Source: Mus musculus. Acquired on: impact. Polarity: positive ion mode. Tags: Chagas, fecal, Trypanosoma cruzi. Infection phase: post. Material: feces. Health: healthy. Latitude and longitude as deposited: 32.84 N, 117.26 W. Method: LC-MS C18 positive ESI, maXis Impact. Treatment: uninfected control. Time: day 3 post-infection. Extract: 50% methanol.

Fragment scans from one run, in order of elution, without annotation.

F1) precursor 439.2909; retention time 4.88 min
ions = {85.033: 29, 123.048: 39, 131.074: 48, 137.064: 100, 177.058: 16, 250.147: 15, 277.181: 31, 308.071: 28, 351.090: 24, 439.286: 15}

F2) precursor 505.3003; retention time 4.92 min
ions = {355.266: 4, 373.275: 2, 433.279: 54, 434.282: 19, 447.289: 2, 502.320: 1, 503.251: 2, 503.297: 4, 503.340: 2, 505.300: 100}

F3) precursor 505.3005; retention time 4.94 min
ions = {107.090: 2, 145.105: 2, 353.248: 2, 355.263: 4, 433.279: 36, 434.284: 10, 435.283: 2, 447.293: 6, 503.305: 5, 505.300: 100}

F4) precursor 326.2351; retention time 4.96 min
ions = {86.102: 62, 119.090: 17, 132.106: 33, 133.106: 31, 135.121: 25, 149.137: 32, 151.114: 17, 159.120: 17, 177.131: 25, 324.235: 100}

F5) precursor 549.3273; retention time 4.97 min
ions = {427.195: 5, 445.208: 6, 455.310: 4, 463.219: 5, 477.304: 28, 478.307: 9, 546.321: 4, 547.324: 28, 547.359: 28, 549.328: 100}

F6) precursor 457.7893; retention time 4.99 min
ions = {85.034: 11, 109.107: 5, 121.106: 4, 159.121: 7, 355.266: 10, 387.238: 11, 389.253: 100, 390.255: 6, 431.269: 9, 447.242: 10}

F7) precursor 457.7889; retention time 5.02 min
ions = {109.106: 8, 159.120: 11, 337.257: 8, 355.266: 18, 387.234: 8, 389.252: 100, 390.257: 11, 429.233: 11, 431.261: 13, 447.243: 18}

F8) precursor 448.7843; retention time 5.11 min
ions = {145.105: 7, 147.121: 7, 159.121: 12, 355.266: 28, 356.269: 9, 411.225: 7, 429.234: 35, 430.237: 10, 446.279: 7, 447.244: 100}

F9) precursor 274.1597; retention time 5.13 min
ions = {105.075: 25, 135.120: 23, 145.106: 19, 159.120: 24, 181.092: 19, 190.098: 18, 206.118: 38, 215.123: 99, 224.128: 100, 233.135: 20}

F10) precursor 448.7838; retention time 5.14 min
ions = {135.122: 6, 147.122: 6, 159.121: 12, 355.266: 27, 356.268: 6, 411.221: 7, 429.233: 28, 430.236: 8, 446.279: 8, 447.243: 100}

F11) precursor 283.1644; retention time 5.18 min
ions = {105.074: 14, 133.106: 14, 159.121: 20, 187.109: 14, 197.109: 14, 206.117: 40, 215.123: 74, 224.128: 100, 233.132: 35, 269.110: 12}

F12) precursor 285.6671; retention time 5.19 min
ions = {95.090: 15, 133.105: 11, 145.106: 11, 159.120: 17, 197.113: 12, 200.118: 14, 206.118: 36, 215.123: 69, 224.128: 100, 233.133: 29}

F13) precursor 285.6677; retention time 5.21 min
ions = {95.090: 15, 159.121: 19, 196.097: 14, 200.118: 14, 203.104: 14, 206.118: 35, 215.123: 74, 224.128: 100, 233.134: 33, 269.109: 14}

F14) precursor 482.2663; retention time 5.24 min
ions = {158.100: 13, 176.111: 31, 188.147: 12, 241.159: 10, 289.194: 32, 317.182: 30, 335.192: 100, 336.196: 18, 353.203: 76, 354.206: 15}

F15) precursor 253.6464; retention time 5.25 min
ions = {91.059: 44, 105.075: 30, 107.092: 45, 119.090: 28, 145.105: 34, 169.073: 45, 170.082: 39, 196.097: 28, 203.061: 32, 224.129: 100}

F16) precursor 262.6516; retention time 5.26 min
ions = {105.074: 25, 107.090: 37, 147.120: 25, 169.073: 37, 170.081: 38, 183.088: 23, 196.097: 27, 206.117: 29, 215.123: 38, 224.128: 100}

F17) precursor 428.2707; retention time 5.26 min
ions = {85.034: 18, 147.121: 15, 159.122: 16, 161.136: 15, 247.172: 14, 287.224: 12, 355.265: 100, 356.268: 24, 373.275: 35, 411.222: 21}

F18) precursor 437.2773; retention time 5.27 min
ions = {125.101: 22, 204.178: 100, 267.209: 81, 268.212: 24, 276.199: 73, 335.190: 71, 339.230: 32, 353.201: 41, 355.266: 43, 409.182: 24}

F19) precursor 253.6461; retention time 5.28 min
ions = {97.972: 23, 105.075: 24, 107.090: 26, 145.105: 43, 169.073: 45, 170.081: 47, 196.099: 24, 206.118: 36, 215.124: 35, 224.128: 100}

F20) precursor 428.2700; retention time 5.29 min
ions = {85.034: 10, 147.121: 10, 159.121: 9, 161.137: 10, 213.167: 9, 247.172: 12, 355.265: 100, 356.269: 27, 373.275: 23, 411.222: 23}

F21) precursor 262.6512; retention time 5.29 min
ions = {105.075: 20, 107.091: 24, 169.073: 30, 170.082: 34, 183.090: 21, 196.098: 23, 206.118: 28, 215.122: 28, 224.128: 100, 233.134: 29}

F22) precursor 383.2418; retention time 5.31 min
ions = {151.079: 13, 163.078: 18, 275.204: 10, 292.231: 7, 346.276: 31, 348.290: 9, 350.306: 25, 363.304: 29, 367.336: 14, 383.243: 100}

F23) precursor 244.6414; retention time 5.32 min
ions = {81.075: 35, 97.973: 45, 105.074: 50, 107.090: 49, 119.090: 39, 131.090: 34, 170.083: 56, 196.097: 39, 203.062: 47, 224.128: 100}

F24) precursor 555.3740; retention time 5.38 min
ions = {85.034: 9, 103.080: 29, 131.075: 100, 132.078: 10, 144.105: 10, 277.093: 18, 333.206: 10, 455.312: 42, 456.317: 14, 457.330: 17}

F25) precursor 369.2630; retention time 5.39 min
ions = {95.090: 8, 107.091: 6, 133.106: 8, 135.122: 6, 145.105: 9, 147.121: 8, 159.121: 10, 185.133: 7, 355.267: 20, 369.262: 100}

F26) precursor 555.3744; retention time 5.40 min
ions = {85.033: 13, 103.081: 27, 131.074: 100, 144.105: 11, 277.091: 10, 335.223: 15, 455.314: 39, 456.315: 9, 457.330: 16, 553.256: 9}

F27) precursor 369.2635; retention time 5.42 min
ions = {105.074: 6, 119.090: 7, 121.104: 6, 133.105: 7, 145.105: 6, 147.121: 9, 159.121: 9, 355.263: 18, 367.248: 7, 369.263: 100}

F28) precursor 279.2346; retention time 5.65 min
ions = {81.075: 47, 93.075: 33, 95.091: 56, 107.090: 41, 109.105: 34, 147.121: 39, 177.090: 53, 184.098: 29, 225.136: 100, 271.124: 40}

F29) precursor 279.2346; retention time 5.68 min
ions = {81.074: 33, 95.091: 54, 107.090: 43, 109.105: 36, 130.051: 34, 170.081: 27, 177.090: 33, 184.096: 29, 197.104: 34, 225.136: 100}

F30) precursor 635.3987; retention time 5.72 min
ions = {536.237: 2, 537.242: 1, 563.378: 18, 564.380: 6, 565.380: 1, 635.399: 100}

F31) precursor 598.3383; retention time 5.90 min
ions = {146.064: 100, 147.068: 16, 162.059: 80, 190.053: 80, 208.064: 87, 209.068: 12, 337.255: 15, 355.265: 93, 356.270: 30, 462.269: 27}

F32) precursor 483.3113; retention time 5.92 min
ions = {149.102: 8, 317.182: 11, 333.240: 11, 335.190: 35, 353.201: 21, 460.208: 13, 478.215: 13, 479.219: 7, 481.291: 9, 483.309: 100}

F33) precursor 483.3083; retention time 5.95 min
ions = {149.100: 11, 317.180: 9, 335.191: 35, 336.193: 7, 353.201: 28, 460.206: 16, 467.202: 9, 478.217: 13, 481.287: 9, 483.310: 100}

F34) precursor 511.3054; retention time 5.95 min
ions = {126.025: 5, 151.078: 10, 151.119: 3, 327.196: 4, 355.262: 4, 447.243: 9, 465.252: 6, 495.312: 3, 509.292: 7, 511.303: 100}

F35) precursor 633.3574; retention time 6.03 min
ions = {85.034: 11, 130.090: 8, 144.106: 9, 145.107: 5, 164.042: 6, 274.112: 5, 411.253: 6, 536.233: 6, 563.376: 16, 633.358: 100}

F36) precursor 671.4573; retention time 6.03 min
ions = {103.081: 16, 117.096: 13, 131.074: 100, 132.079: 8, 159.122: 3, 171.106: 3, 175.137: 7, 189.114: 3, 536.229: 3, 668.487: 3}

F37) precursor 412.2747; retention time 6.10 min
ions = {121.106: 10, 133.106: 10, 135.120: 14, 149.136: 11, 161.136: 15, 215.182: 12, 247.172: 12, 357.281: 100, 358.283: 23, 395.228: 14}

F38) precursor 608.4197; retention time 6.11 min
ions = {247.173: 4, 357.280: 100, 358.284: 27, 431.248: 18, 432.251: 5, 447.242: 9, 449.258: 47, 450.261: 12, 467.268: 18, 468.272: 6}

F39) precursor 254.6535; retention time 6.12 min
ions = {81.075: 59, 93.074: 76, 95.090: 67, 105.075: 73, 107.090: 100, 109.105: 65, 133.105: 57, 170.082: 75, 217.077: 68, 225.135: 100}

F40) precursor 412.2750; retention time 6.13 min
ions = {119.090: 13, 135.121: 15, 147.121: 16, 149.137: 12, 161.136: 15, 215.182: 21, 247.172: 15, 357.281: 100, 358.285: 25, 395.227: 14}

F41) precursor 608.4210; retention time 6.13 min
ions = {357.281: 100, 358.284: 28, 413.239: 5, 431.249: 17, 432.253: 5, 447.242: 9, 449.258: 46, 450.262: 13, 467.269: 20, 468.273: 6}

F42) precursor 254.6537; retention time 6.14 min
ions = {81.076: 64, 93.074: 64, 95.090: 50, 105.074: 67, 107.089: 77, 109.106: 60, 137.060: 48, 170.082: 70, 203.062: 56, 225.136: 100}

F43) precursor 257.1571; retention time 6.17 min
ions = {93.075: 38, 95.091: 42, 107.090: 44, 130.051: 39, 170.081: 52, 177.089: 50, 178.097: 37, 184.098: 43, 216.131: 39, 225.136: 100}

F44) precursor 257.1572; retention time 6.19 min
ions = {93.076: 39, 107.090: 54, 109.105: 38, 123.043: 37, 143.059: 36, 170.083: 57, 177.089: 52, 184.096: 36, 197.105: 36, 225.135: 100}

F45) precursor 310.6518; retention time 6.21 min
ions = {159.121: 17, 202.021: 26, 204.038: 21, 220.032: 24, 222.045: 22, 230.017: 20, 238.041: 39, 240.057: 27, 248.027: 51, 266.036: 100}

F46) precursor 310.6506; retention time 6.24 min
ions = {186.026: 14, 202.022: 17, 220.032: 25, 222.045: 15, 230.014: 24, 238.042: 49, 240.056: 26, 248.026: 46, 266.036: 100, 284.046: 15}

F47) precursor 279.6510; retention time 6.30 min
ions = {86.101: 25, 104.113: 40, 125.005: 65, 154.946: 21, 172.957: 21, 180.961: 23, 181.030: 19, 184.078: 100, 216.981: 18, 240.104: 31}

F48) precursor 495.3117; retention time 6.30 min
ions = {104.111: 4, 165.094: 7, 184.077: 18, 327.195: 6, 333.245: 8, 357.282: 4, 411.259: 5, 461.292: 15, 461.794: 6, 495.310: 100}

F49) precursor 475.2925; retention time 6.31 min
ions = {165.096: 28, 184.078: 56, 240.103: 35, 306.281: 58, 337.207: 34, 431.246: 60, 439.281: 35, 449.260: 84, 467.271: 33, 475.289: 100}

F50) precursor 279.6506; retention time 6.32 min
ions = {86.101: 29, 104.112: 26, 112.996: 27, 125.004: 66, 154.948: 29, 184.077: 100, 198.970: 28, 216.982: 21, 225.136: 24, 240.103: 27}

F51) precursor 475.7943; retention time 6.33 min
ions = {165.096: 36, 184.079: 43, 240.103: 40, 306.283: 64, 337.212: 37, 337.277: 91, 431.249: 71, 449.261: 100, 467.272: 42, 475.791: 59}

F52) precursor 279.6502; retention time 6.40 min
ions = {104.112: 53, 112.995: 25, 125.004: 27, 131.006: 22, 136.935: 26, 154.945: 27, 180.961: 25, 184.077: 100, 198.971: 28, 216.981: 24}

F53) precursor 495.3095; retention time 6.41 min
ions = {104.113: 1, 165.094: 2, 184.077: 3, 327.193: 7, 355.190: 2, 411.253: 11, 412.256: 4, 449.260: 1, 477.299: 2, 495.309: 100}

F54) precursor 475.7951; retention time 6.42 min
ions = {104.111: 44, 184.078: 100, 240.104: 43, 280.151: 77, 289.156: 36, 337.209: 60, 337.276: 42, 413.239: 46, 431.249: 76, 449.260: 80}

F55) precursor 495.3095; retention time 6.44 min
ions = {165.094: 3, 184.077: 3, 222.132: 2, 327.195: 5, 328.199: 2, 333.243: 2, 355.190: 3, 411.253: 8, 412.256: 3, 495.309: 100}

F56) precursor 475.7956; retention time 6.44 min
ions = {184.076: 78, 240.100: 35, 280.151: 63, 289.155: 36, 337.206: 48, 337.275: 50, 413.242: 49, 431.248: 100, 449.255: 56, 467.270: 45}

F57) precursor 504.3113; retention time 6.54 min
ions = {131.074: 12, 165.095: 5, 184.078: 5, 201.099: 5, 468.299: 32, 468.803: 18, 469.305: 6, 501.360: 12, 502.365: 7, 504.311: 100}

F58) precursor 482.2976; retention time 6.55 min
ions = {131.075: 7, 135.119: 5, 184.076: 6, 308.297: 55, 309.302: 15, 446.286: 22, 446.788: 10, 447.290: 5, 479.270: 8, 482.298: 100}

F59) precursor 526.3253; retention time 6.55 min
ions = {131.074: 10, 142.030: 3, 165.093: 6, 185.085: 2, 201.098: 5, 230.122: 4, 490.313: 24, 490.813: 16, 491.312: 7, 526.323: 100}

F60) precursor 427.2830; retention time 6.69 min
ions = {85.033: 10, 144.106: 7, 149.100: 10, 165.095: 18, 184.077: 6, 337.206: 7, 355.219: 12, 424.344: 13, 425.348: 10, 427.282: 100}

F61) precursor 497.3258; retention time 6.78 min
ions = {86.102: 2, 104.112: 6, 125.005: 2, 184.077: 28, 185.080: 1, 258.112: 1, 313.278: 1, 478.331: 2, 495.310: 25, 497.325: 100}

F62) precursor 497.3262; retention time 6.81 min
ions = {86.102: 1, 104.112: 4, 125.005: 1, 184.077: 15, 185.081: 1, 313.279: 1, 478.333: 1, 479.320: 1, 495.310: 12, 497.325: 100}

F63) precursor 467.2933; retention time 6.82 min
ions = {123.121: 3, 145.107: 3, 147.122: 4, 151.078: 4, 292.302: 8, 337.205: 3, 389.216: 3, 427.279: 6, 465.298: 19, 467.294: 100}

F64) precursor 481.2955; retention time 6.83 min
ions = {104.111: 28, 165.095: 100, 184.077: 35, 187.039: 19, 203.108: 12, 205.125: 21, 317.249: 44, 318.252: 12, 425.343: 20, 481.297: 58}

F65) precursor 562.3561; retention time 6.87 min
ions = {131.075: 11, 259.140: 3, 367.342: 7, 369.350: 3, 385.350: 4, 526.345: 26, 526.846: 20, 527.348: 6, 559.362: 3, 562.354: 100}

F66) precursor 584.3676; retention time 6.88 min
ions = {103.080: 2, 131.074: 11, 141.021: 4, 159.032: 2, 230.119: 2, 369.353: 5, 548.358: 27, 548.858: 14, 549.359: 5, 584.367: 100}

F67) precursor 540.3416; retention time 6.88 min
ions = {103.080: 3, 131.075: 9, 201.100: 3, 230.121: 3, 259.140: 2, 485.265: 5, 504.330: 31, 504.836: 15, 505.332: 7, 540.340: 100}

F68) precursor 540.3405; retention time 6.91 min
ions = {131.075: 4, 230.120: 2, 403.236: 2, 485.269: 2, 504.327: 20, 504.830: 12, 505.334: 5, 511.334: 1, 511.833: 1, 540.341: 100}

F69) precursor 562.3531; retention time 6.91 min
ions = {103.080: 3, 123.122: 2, 131.075: 4, 175.141: 2, 201.100: 2, 367.339: 4, 526.341: 15, 526.842: 9, 527.344: 3, 562.354: 100}

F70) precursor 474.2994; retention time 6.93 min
ions = {135.122: 6, 165.095: 41, 175.114: 5, 201.099: 8, 205.126: 8, 231.139: 6, 438.290: 42, 438.793: 26, 439.293: 8, 474.301: 100}

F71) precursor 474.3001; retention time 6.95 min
ions = {135.122: 5, 165.095: 26, 203.110: 6, 205.126: 9, 230.118: 6, 231.142: 5, 438.288: 42, 438.794: 21, 439.300: 8, 474.299: 100}

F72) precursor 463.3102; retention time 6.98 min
ions = {95.090: 10, 121.104: 8, 131.075: 19, 132.077: 7, 151.079: 100, 152.082: 8, 165.094: 16, 205.128: 7, 433.266: 10, 451.273: 9}

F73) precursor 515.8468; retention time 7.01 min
ions = {117.094: 57, 175.136: 39, 230.115: 29, 482.319: 100, 482.815: 44, 489.318: 59, 489.825: 36, 513.315: 75, 513.358: 57, 514.300: 40}

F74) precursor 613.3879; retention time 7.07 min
ions = {103.079: 3, 117.096: 2, 131.075: 13, 142.943: 2, 201.099: 2, 441.334: 3, 577.377: 23, 577.881: 14, 578.381: 6, 613.387: 100}

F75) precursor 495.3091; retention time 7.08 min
ions = {165.093: 1, 184.076: 1, 331.218: 1, 467.308: 1, 467.810: 1, 477.303: 1, 493.300: 1, 495.310: 100}

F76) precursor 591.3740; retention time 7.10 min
ions = {103.079: 3, 117.095: 3, 131.075: 9, 259.140: 3, 555.361: 25, 555.867: 16, 556.365: 4, 556.869: 3, 589.361: 2, 591.374: 100}

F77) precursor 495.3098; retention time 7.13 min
ions = {117.094: 1, 131.075: 1, 155.015: 2, 165.091: 1, 184.077: 2, 389.214: 1, 447.263: 1, 467.313: 1, 493.291: 3, 495.309: 100}

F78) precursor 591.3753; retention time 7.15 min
ions = {117.096: 4, 131.076: 4, 151.079: 17, 175.080: 2, 191.111: 4, 217.089: 3, 555.360: 11, 555.861: 4, 556.360: 3, 591.375: 100}

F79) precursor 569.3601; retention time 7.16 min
ions = {117.095: 2, 131.074: 2, 142.943: 1, 151.080: 1, 165.095: 3, 175.136: 2, 533.351: 9, 533.852: 5, 540.354: 2, 569.361: 100}

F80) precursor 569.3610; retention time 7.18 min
ions = {117.095: 2, 131.074: 2, 165.095: 4, 175.137: 3, 361.187: 2, 533.349: 5, 533.851: 2, 534.349: 2, 540.356: 3, 569.359: 100}

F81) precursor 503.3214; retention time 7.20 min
ions = {131.075: 3, 164.042: 3, 201.102: 2, 259.141: 4, 467.310: 29, 467.813: 24, 468.318: 7, 500.341: 3, 501.357: 11, 503.320: 100}

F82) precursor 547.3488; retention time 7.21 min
ions = {103.043: 1, 104.110: 2, 175.139: 1, 433.241: 1, 487.279: 2, 505.316: 2, 511.333: 4, 511.839: 3, 518.346: 2, 547.347: 100}

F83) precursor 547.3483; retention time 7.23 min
ions = {117.096: 2, 184.077: 3, 375.204: 2, 487.285: 3, 511.339: 4, 511.838: 2, 518.347: 3, 518.856: 2, 523.327: 3, 547.348: 100}

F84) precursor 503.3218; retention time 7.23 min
ions = {103.079: 3, 131.075: 4, 201.102: 4, 467.311: 41, 467.812: 29, 468.312: 5, 468.816: 2, 500.348: 3, 501.354: 12, 503.321: 100}

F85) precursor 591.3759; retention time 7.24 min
ions = {95.088: 2, 99.085: 2, 131.076: 2, 151.079: 7, 191.107: 2, 405.208: 2, 555.363: 5, 555.865: 6, 562.374: 3, 591.375: 100}

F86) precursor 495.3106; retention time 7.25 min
ions = {131.075: 12, 155.016: 4, 165.094: 3, 184.077: 5, 194.112: 2, 493.228: 3, 493.293: 9, 495.310: 100}

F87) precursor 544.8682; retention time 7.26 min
ions = {103.045: 86, 117.095: 71, 175.137: 69, 313.199: 51, 487.274: 100, 505.325: 66, 511.335: 60, 518.343: 63, 523.329: 77, 541.346: 57}

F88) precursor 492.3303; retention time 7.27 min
ions = {103.081: 23, 131.074: 100, 155.014: 34, 165.094: 61, 173.141: 26, 205.127: 22, 429.283: 22}

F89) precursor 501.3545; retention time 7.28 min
ions = {87.046: 2, 131.076: 2, 201.100: 3, 230.114: 2, 467.313: 19, 467.811: 6, 468.316: 3, 498.324: 1, 499.342: 7, 501.356: 100}

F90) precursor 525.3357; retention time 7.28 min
ions = {104.112: 13, 117.096: 3, 125.004: 3, 184.077: 48, 185.084: 3, 341.309: 5, 489.323: 3, 496.340: 3, 496.832: 3, 525.335: 100}

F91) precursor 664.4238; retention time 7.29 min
ions = {103.079: 4, 131.075: 19, 189.116: 3, 346.276: 3, 373.229: 3, 628.408: 24, 628.915: 12, 629.420: 6, 661.458: 4, 664.422: 100}

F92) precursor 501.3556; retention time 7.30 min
ions = {131.073: 3, 165.095: 2, 368.882: 1, 467.312: 10, 467.816: 5, 468.316: 2, 498.347: 1, 499.342: 7, 499.370: 6, 501.356: 100}

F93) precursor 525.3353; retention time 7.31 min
ions = {104.113: 11, 125.003: 4, 184.078: 41, 185.079: 3, 331.183: 2, 341.307: 3, 496.331: 4, 496.830: 4, 506.359: 2, 525.335: 100}

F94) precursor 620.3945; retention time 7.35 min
ions = {103.080: 2, 117.095: 2, 131.075: 13, 201.099: 2, 584.387: 19, 584.888: 11, 585.393: 6, 617.406: 2, 617.451: 2, 620.395: 100}

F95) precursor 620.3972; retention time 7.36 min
ions = {117.095: 5, 131.074: 8, 175.134: 3, 353.205: 2, 371.201: 3, 584.387: 18, 584.884: 10, 585.387: 4, 617.433: 2, 620.395: 100}

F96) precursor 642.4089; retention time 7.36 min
ions = {117.095: 2, 131.074: 6, 165.094: 23, 175.137: 4, 199.024: 4, 469.366: 35, 470.368: 7, 606.398: 9, 606.901: 7, 642.407: 100}

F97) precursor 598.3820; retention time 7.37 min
ions = {121.105: 1, 131.074: 7, 175.133: 1, 215.184: 1, 462.268: 2, 562.302: 1, 562.372: 16, 562.874: 9, 563.378: 6, 598.382: 100}

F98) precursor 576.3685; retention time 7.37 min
ions = {131.074: 16, 132.079: 2, 403.235: 2, 514.314: 2, 518.671: 2, 540.357: 25, 540.857: 11, 541.364: 6, 573.354: 2, 576.368: 100}

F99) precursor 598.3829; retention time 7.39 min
ions = {103.080: 1, 117.096: 4, 131.074: 5, 175.137: 3, 279.235: 1, 562.373: 12, 562.872: 7, 563.374: 3, 569.382: 2, 598.382: 100}

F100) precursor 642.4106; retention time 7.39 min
ions = {117.095: 4, 131.075: 5, 165.096: 10, 175.138: 3, 469.365: 17, 470.370: 4, 606.402: 6, 606.900: 3, 607.403: 2, 642.408: 100}

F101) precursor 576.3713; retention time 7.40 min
ions = {117.095: 3, 131.074: 8, 132.077: 2, 175.138: 1, 540.361: 12, 540.861: 9, 541.363: 2, 547.365: 1, 573.362: 2, 576.369: 100}

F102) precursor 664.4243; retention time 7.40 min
ions = {117.095: 2, 131.075: 5, 157.108: 2, 175.136: 4, 628.384: 3, 629.415: 2, 635.427: 2, 661.456: 3, 662.407: 2, 664.421: 100}

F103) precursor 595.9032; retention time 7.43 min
ions = {108.091: 41, 117.096: 94, 175.138: 63, 361.188: 35, 419.224: 62, 477.271: 38, 562.370: 100, 569.381: 55, 569.882: 36, 593.349: 40}

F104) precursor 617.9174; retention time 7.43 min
ions = {103.043: 86, 117.094: 100, 131.076: 51, 175.136: 95, 233.179: 48, 463.249: 50, 584.389: 94, 591.393: 63, 614.417: 59, 616.352: 62}

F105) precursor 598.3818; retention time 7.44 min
ions = {117.096: 3, 131.073: 1, 175.136: 1, 233.178: 1, 361.182: 1, 535.315: 1, 562.369: 2, 569.379: 2, 569.879: 1, 598.381: 100}

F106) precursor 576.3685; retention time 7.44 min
ions = {99.086: 2, 103.045: 1, 117.096: 3, 131.074: 1, 233.177: 1, 375.203: 1, 540.355: 4, 547.373: 2, 573.376: 1, 576.368: 100}

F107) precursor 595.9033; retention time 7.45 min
ions = {117.095: 100, 175.137: 70, 233.179: 30, 361.184: 48, 419.230: 72, 477.268: 43, 562.370: 59, 569.374: 56, 569.879: 38, 593.355: 37}

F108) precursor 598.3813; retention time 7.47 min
ions = {103.042: 1, 117.095: 2, 175.136: 2, 313.203: 1, 361.181: 1, 419.224: 2, 562.368: 2, 569.382: 2, 569.880: 2, 598.380: 100}

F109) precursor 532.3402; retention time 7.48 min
ions = {103.083: 2, 131.074: 6, 159.124: 2, 201.101: 2, 447.287: 2, 496.331: 41, 496.832: 29, 497.339: 5, 497.835: 2, 532.341: 100}

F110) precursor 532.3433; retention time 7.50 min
ions = {103.078: 2, 117.095: 4, 131.077: 6, 201.101: 3, 496.332: 40, 496.831: 26, 497.338: 9, 532.342: 100}

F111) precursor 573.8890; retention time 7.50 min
ions = {103.042: 48, 117.095: 88, 175.136: 84, 375.198: 67, 433.243: 48, 491.286: 43, 540.349: 83, 540.861: 44, 547.366: 100, 547.867: 51}

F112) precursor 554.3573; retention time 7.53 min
ions = {99.085: 1, 117.059: 1, 117.095: 4, 175.147: 2, 371.239: 2, 447.260: 2, 518.354: 3, 525.355: 4, 525.848: 3, 554.355: 100}

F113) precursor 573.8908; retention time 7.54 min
ions = {115.080: 49, 117.094: 100, 175.136: 55, 233.180: 51, 375.197: 84, 540.357: 74, 547.364: 73, 547.870: 72, 549.320: 49, 571.391: 83}

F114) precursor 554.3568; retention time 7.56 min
ions = {117.059: 2, 117.097: 2, 331.175: 1, 389.215: 2, 447.250: 2, 495.350: 1, 518.344: 3, 525.361: 3, 525.856: 2, 554.356: 100}

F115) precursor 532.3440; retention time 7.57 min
ions = {95.091: 4, 131.076: 9, 371.244: 5, 496.334: 38, 496.835: 14, 497.342: 9, 532.345: 100}

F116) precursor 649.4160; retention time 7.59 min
ions = {117.097: 4, 131.074: 10, 175.137: 2, 197.119: 2, 371.238: 2, 613.408: 13, 613.911: 9, 614.407: 3, 647.409: 3, 649.416: 100}

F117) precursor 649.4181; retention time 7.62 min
ions = {117.095: 4, 131.074: 3, 175.137: 4, 233.180: 2, 613.397: 3, 613.901: 2, 614.404: 2, 620.914: 2, 647.428: 2, 649.417: 100}

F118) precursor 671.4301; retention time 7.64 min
ions = {117.096: 5, 131.076: 2, 175.138: 4, 186.128: 2, 233.177: 2, 313.205: 1, 348.295: 3, 449.238: 1, 623.358: 2, 671.431: 100}
